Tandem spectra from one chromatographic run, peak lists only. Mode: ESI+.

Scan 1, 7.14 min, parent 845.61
s over 30%: [845.6117]
m 5 to 30%: [161.0963, 189.0911, 207.1020, 217.0869, 233.0818, 235.0969, 279.0860, 297.0976, 561.3384, 673.4670, 785.5786]
w up to 5%: [577.9641, 733.4884]

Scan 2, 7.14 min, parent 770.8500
s over 30%: [90.9767, 158.9642, 226.9517]
m 5 to 30%: [362.9263, 430.9158]

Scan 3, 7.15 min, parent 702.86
s over 30%: [90.9766, 158.9643, 226.9517]
m 5 to 30%: [362.9264]
w up to 5%: [294.9391]

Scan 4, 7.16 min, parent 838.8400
s over 30%: [158.9643, 226.9519]
m 5 to 30%: [90.9767, 362.9265, 430.9143]
w up to 5%: [294.9385]

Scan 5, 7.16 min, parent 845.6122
s over 30%: [845.6117]
m 5 to 30%: [189.0913, 279.0868, 297.0961, 785.5867]
w up to 5%: [161.0960, 207.1018, 217.0867, 241.8307, 332.8957, 409.6932, 561.0939, 637.6469, 673.4673]

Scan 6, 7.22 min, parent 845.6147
s over 30%: [845.6107]
m 5 to 30%: [189.0906, 207.1019, 233.0810, 235.0968, 251.0905, 279.0863, 297.0961, 561.3428, 673.4680, 785.5958]
w up to 5%: [187.0770, 733.4893, 811.4619]

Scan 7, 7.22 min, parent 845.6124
s over 30%: [845.6110]
m 5 to 30%: [189.0909, 205.0874, 207.1012, 233.0812, 279.0846, 297.0965]
w up to 5%: [179.8317, 268.9847, 298.0715, 305.9506, 383.1029, 785.5901, 794.6784]

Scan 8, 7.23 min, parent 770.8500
s over 30%: [90.9767, 158.9642, 226.9518]
m 5 to 30%: [362.9263, 430.9151]

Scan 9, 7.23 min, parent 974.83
s over 30%: [158.9643, 226.9519]
m 5 to 30%: [90.9767, 362.9262, 430.9154]
w up to 5%: [294.9397]

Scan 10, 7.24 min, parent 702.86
s over 30%: [158.9642, 226.9519]
m 5 to 30%: [90.9767, 294.9394, 362.9269]
w up to 5%: [430.9158]

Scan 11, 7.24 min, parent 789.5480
s over 30%: [789.5499]
m 5 to 30%: [189.0917, 205.0863, 207.1018, 217.0864, 233.0810, 235.0964, 279.0856, 297.0972, 617.4024, 677.4275, 729.5300]
w up to 5%: [251.0925, 505.2809]

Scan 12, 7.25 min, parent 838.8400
s over 30%: [90.9767, 158.9643, 226.9518]
m 5 to 30%: [362.9271, 430.9135]

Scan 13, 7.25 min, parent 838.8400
s over 30%: [90.9767, 158.9643, 226.9518]
m 5 to 30%: [362.9274, 430.9136]

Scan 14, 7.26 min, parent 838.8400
s over 30%: [158.9643, 226.9519]
m 5 to 30%: [90.9767, 362.9268, 430.9140]
w up to 5%: [294.9390]

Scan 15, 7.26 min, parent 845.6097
s over 30%: [845.6125]
m 5 to 30%: [189.0915, 205.0860, 207.1016, 217.0865, 233.0807, 235.0972, 279.0855, 297.0971, 561.3365, 673.4653, 733.4963, 785.5916]
w up to 5%: [706.0834]

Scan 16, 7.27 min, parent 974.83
s over 30%: [158.9643, 226.9517]
m 5 to 30%: [90.9767, 362.9264, 430.9150]
w up to 5%: [225.8559, 294.9376]

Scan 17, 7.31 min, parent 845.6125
s over 30%: [297.0972, 845.6124]
m 5 to 30%: [187.0742, 189.0916, 205.0860, 207.1017, 233.0813, 235.0967, 261.0750, 279.0858, 561.3444, 673.4611, 749.3417, 785.5922]

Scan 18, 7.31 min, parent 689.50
s over 30%: [689.4973]
m 5 to 30%: [465.2448, 577.3721]
w up to 5%: [106.8739, 335.1068, 353.1215, 505.9585, 609.4106, 660.4078, 687.1287]

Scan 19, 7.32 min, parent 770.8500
s over 30%: [158.9643, 226.9518]
m 5 to 30%: [90.9767, 362.9266, 430.9137]
w up to 5%: [294.9386]

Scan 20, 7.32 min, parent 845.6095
s over 30%: [845.6133]
m 5 to 30%: [181.9023, 189.0919, 207.1008, 279.0861, 297.0956, 621.2761, 785.5950]
w up to 5%: [111.0038, 114.8928, 148.9054, 233.0798, 235.0971, 574.8127]

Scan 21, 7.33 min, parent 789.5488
s over 30%: [279.0865, 297.0961, 789.5502]
m 5 to 30%: [187.0757, 205.0853, 207.1021, 215.0709, 233.0807, 251.0910, 261.0757, 617.4050, 729.5267]
w up to 5%: [145.0655, 217.0866]

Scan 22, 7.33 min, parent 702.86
s over 30%: [90.9767, 158.9643, 226.9518]
m 5 to 30%: [362.9266, 430.9130]
w up to 5%: [294.9379]

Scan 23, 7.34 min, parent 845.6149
s over 30%: [845.6115]
m 5 to 30%: [207.1017, 233.0813, 279.0864, 297.0964, 561.3408, 785.5961]
w up to 5%: [189.0924, 205.0856, 217.0864, 251.0906, 261.0755, 662.4834, 673.4720]

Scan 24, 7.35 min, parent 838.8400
s over 30%: [90.9768, 158.9643, 226.9519, 362.9273]
m 5 to 30%: [294.9385, 430.9144]

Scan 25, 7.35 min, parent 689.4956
s over 30%: [689.4979]
m 5 to 30%: [465.2460, 577.3723]
w up to 5%: [91.9252, 187.9807, 235.8476, 239.1659, 306.1905, 353.1232, 365.9062, 379.1939, 402.0681, 579.5601, 648.0388]

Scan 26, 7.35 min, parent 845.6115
s over 30%: [279.0868, 297.0970, 845.6131]
m 5 to 30%: [161.0960, 189.0903, 207.1014, 217.0859, 233.0809, 261.0759, 488.0036, 561.3393, 569.1061, 673.4614, 785.5874]

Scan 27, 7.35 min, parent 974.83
s over 30%: [90.9767, 158.9642, 226.9517]
m 5 to 30%: [362.9269, 430.9138]
w up to 5%: [498.8992]

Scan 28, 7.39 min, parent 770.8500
s over 30%: [90.9767, 158.9643, 226.9518]
m 5 to 30%: [294.9385, 362.9265, 430.9133]

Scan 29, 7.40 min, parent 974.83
s over 30%: [158.9644, 226.9520]
m 5 to 30%: [90.9767, 362.9252, 430.9144]

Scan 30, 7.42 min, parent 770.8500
s over 30%: [90.9767, 158.9643, 226.9520]
m 5 to 30%: [362.9267, 430.9138]

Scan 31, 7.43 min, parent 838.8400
s over 30%: [158.9642, 226.9519]
m 5 to 30%: [90.9767, 362.9263, 430.9147]

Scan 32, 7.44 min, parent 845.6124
s over 30%: [233.0810, 251.0911, 279.0862, 297.0964, 845.6099]
m 5 to 30%: [147.0805, 187.0761, 205.0862, 207.1015, 261.0764, 785.5948]
w up to 5%: [177.0919, 460.1460, 549.8391]

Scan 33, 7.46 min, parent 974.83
s over 30%: [158.9642, 226.9518, 362.9279]
m 5 to 30%: [90.9767, 430.9118]
w up to 5%: [498.8977, 531.3316]

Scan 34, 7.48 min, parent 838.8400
s over 30%: [90.9768, 158.9643, 226.9519]
m 5 to 30%: [362.9271, 430.9147]
w up to 5%: [294.9386]

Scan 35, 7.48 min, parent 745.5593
s over 30%: [745.5585]
m 5 to 30%: [409.1835, 521.3091, 633.4312]
w up to 5%: [102.1016, 125.1575, 139.8696, 177.9052, 233.9494, 456.5013, 649.1386]

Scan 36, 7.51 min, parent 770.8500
s over 30%: [90.9767, 158.9643, 226.9518]
m 5 to 30%: [362.9267, 430.9165]

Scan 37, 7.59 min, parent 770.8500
s over 30%: [90.9767, 158.9643, 226.9520]
m 5 to 30%: [362.9271, 430.9106]

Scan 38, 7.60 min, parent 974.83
s over 30%: [158.9641, 226.9519]
m 5 to 30%: [90.9768, 362.9278, 430.9160]

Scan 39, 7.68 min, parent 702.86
s over 30%: [90.9768, 158.9644, 226.9519]
m 5 to 30%: [362.9272, 430.9159]
w up to 5%: [164.0084, 294.9384]

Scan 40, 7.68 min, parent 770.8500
s over 30%: [90.9768, 158.9643, 226.9519]
m 5 to 30%: [362.9275, 430.9147]
w up to 5%: [294.9382]

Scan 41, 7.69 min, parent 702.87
s over 30%: [90.9768, 158.9643, 226.9520]
m 5 to 30%: [362.9269]
w up to 5%: [294.9387, 430.9120]

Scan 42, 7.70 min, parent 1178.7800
s over 30%: [158.9643, 226.9520]
m 5 to 30%: [90.9768, 362.9265, 430.9140]
w up to 5%: [294.9386, 498.9015]

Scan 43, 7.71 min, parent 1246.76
s over 30%: [158.9644, 226.9521]
m 5 to 30%: [90.9768, 362.9271, 430.9143, 566.8863]
w up to 5%: [294.9375, 498.9026, 634.8821]

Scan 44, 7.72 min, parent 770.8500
s over 30%: [158.9643, 226.9519]
m 5 to 30%: [90.9767, 362.9268, 430.9135]
w up to 5%: [294.9387]

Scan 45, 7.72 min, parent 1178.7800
s over 30%: [226.9520]
m 5 to 30%: [78.9684, 90.9767, 106.9609, 128.1022, 150.0636, 158.9647, 217.2263, 219.8916, 362.9271, 430.9148, 812.4988, 1139.2032]

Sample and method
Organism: Bacillus subtilis
Acquired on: Q Exactive
Preparation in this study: Cultures in LB at 30 C for 18 h; cells quenched in cold methanol, sonicated, dried, resuspended in 50% methanol with 1% formic acid; C18 Kinetex column, Q-Exactive positive DDA, resolution 17,500.
Sample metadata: medium: LB
Title: Bacilus subtilis fungus interaction II
